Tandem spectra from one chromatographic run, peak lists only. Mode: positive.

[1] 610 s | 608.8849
# large [33-100%]
200.953	265.971	307.333	226.955
# medium [8-33%]
401.260	227.953	310.318	135.007	161.018	471.345	476.301	233.083	445.857	299.301	606.597	406.957	268.947	270.984	336.931	324.150	534.605	203.124	605.358	203.221	159.964	146.986	337.061	197.978	284.290	606.440	158.968	539.434	269.995	209.073	541.294	607.382

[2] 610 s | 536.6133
# large [33-100%]
536.613
# medium [8-33%]
158.967	282.284	226.955	330.889	284.307	130.006	533.437	362.869	129.983	200.952	265.975	271.334	273.137	222.155	262.949	533.253	224.063	282.317	179.101	383.123	180.173	222.122	261.161	415.850	425.196
# small [0-8%]
270.987	533.327	221.980	249.142	366.902	497.205	534.412	193.086	254.288	533.373

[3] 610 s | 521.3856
# large [33-100%]
185.155	270.984	151.155	269.933	377.275	383.166	387.167	140.963	156.148	158.969	250.154	518.367	521.384	420.869	254.142	322.869	327.253	328.313	388.114	459.223	519.301	277.055	270.908	355.296
# medium [8-33%]
506.801	455.316	465.178	479.016	458.766

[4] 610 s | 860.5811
# large [33-100%]
792.586	794.617	723.552	430.922	226.950	790.593	795.607	799.538	184.072	735.505
# medium [8-33%]
734.520	725.547	577.501	219.116	454.878	458.404	468.563	158.971	685.264	742.550	228.954	727.465	810.628	706.818	543.342	727.591	733.518	790.540	146.988	159.964	591.759	858.485	265.281	724.129	641.843	323.230

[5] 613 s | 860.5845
# large [33-100%]
793.624	792.591	733.514	724.552	326.980	649.814	790.537	795.615	158.972	328.370	150.132	794.617	654.785	655.737	768.599	723.543	857.519	294.952	769.618	200.954	405.922	140.145	184.075	694.784	794.504
# medium [8-33%]
706.754	362.043	430.917	448.020	734.539	265.960	514.884	520.435	818.626	856.584	185.073

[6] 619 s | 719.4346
# large [33-100%]
184.075	719.431
# medium [8-33%]
226.952	362.932
# small [0-8%]
186.085	664.475	279.267	185.081	294.949	357.159	200.953	265.965	308.143	310.933	448.855	514.870	299.006	378.920	242.920	339.283	341.298	120.966	242.932	376.877	324.935	497.325	164.012	533.377	559.493	370.200	393.816	578.525	243.941	280.204	313.032	556.827

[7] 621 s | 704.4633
# large [33-100%]
226.953	184.074	339.293
# medium [8-33%]
362.927	667.239	340.294	704.464	294.937	158.965	365.271
# small [0-8%]
266.283	279.266	308.296	430.919	123.122	562.532	90.975	325.686	364.256	95.081	280.271	261.263	669.219	561.529	263.239	240.254	341.308	221.115	185.073	312.261	369.048	462.816	701.398	216.926	367.890	562.486

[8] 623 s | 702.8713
# large [33-100%]
226.953	184.074	339.292
# medium [8-33%]
362.928	364.266	294.938	340.294
# small [0-8%]
279.268	177.162	265.272	341.314	311.261	337.275	125.128	447.910	462.260	499.782	185.084	338.268	124.997	280.278	363.935	339.767	146.981	295.971	227.950	647.543	141.159	276.929	419.254	543.528	158.963	179.149	295.078	366.909	107.083

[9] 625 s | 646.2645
# large [33-100%]
239.958	646.258	135.002	360.847	265.955	577.477	386.309	273.993	488.854	254.244	306.893	470.339	226.954	276.939	507.383	308.910	340.362	464.187	644.498	303.944	466.859	282.284	398.947	339.297	622.776	571.519	583.427	347.722	578.515
# medium [8-33%]
336.940	576.511	583.470	200.950	280.304	507.415	478.354

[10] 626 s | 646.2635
# large [33-100%]
226.951	264.273	646.268	282.327	377.244	135.000	398.893	309.983	242.945	544.503	585.515	221.121	462.341	270.984	271.990	200.958	434.894	159.041	607.269	258.216	487.191
# medium [8-33%]
310.937	375.943	266.966	287.187	430.927	203.181	279.133	353.165	643.553	160.039	372.186	158.966	434.840	477.205	330.889

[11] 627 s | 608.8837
# large [33-100%]
200.953	336.935
# medium [8-33%]
226.950	209.084	129.990	399.882	186.995	551.828	270.986	327.351	580.808	606.649	221.971	467.379	311.140	366.899	228.954	540.849	576.903	191.182	282.323	576.396	201.960	390.872	325.327	295.024	565.374	339.169	570.872	606.435	136.008	471.384	541.331	518.521	605.446	404.908

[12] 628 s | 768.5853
# large [33-100%]
184.074	768.574
# medium [8-33%]
226.953	362.930	709.520	766.578	563.534	430.925	629.558	158.965	708.498	710.518	164.010	146.980	725.520	605.563	707.504	98.988	231.258
# small [0-8%]
198.979	294.934	583.497	484.274	165.015	104.106	562.968	564.572	575.823	638.771	561.531	585.532	765.453	185.079	429.924	707.574	565.346

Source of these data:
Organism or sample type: Homo sapiens
MS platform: maXis
Clinical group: cystic fibrosis
Extract: ethyl acetate then methanol
Method: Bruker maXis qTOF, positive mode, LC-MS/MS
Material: sputum
Title: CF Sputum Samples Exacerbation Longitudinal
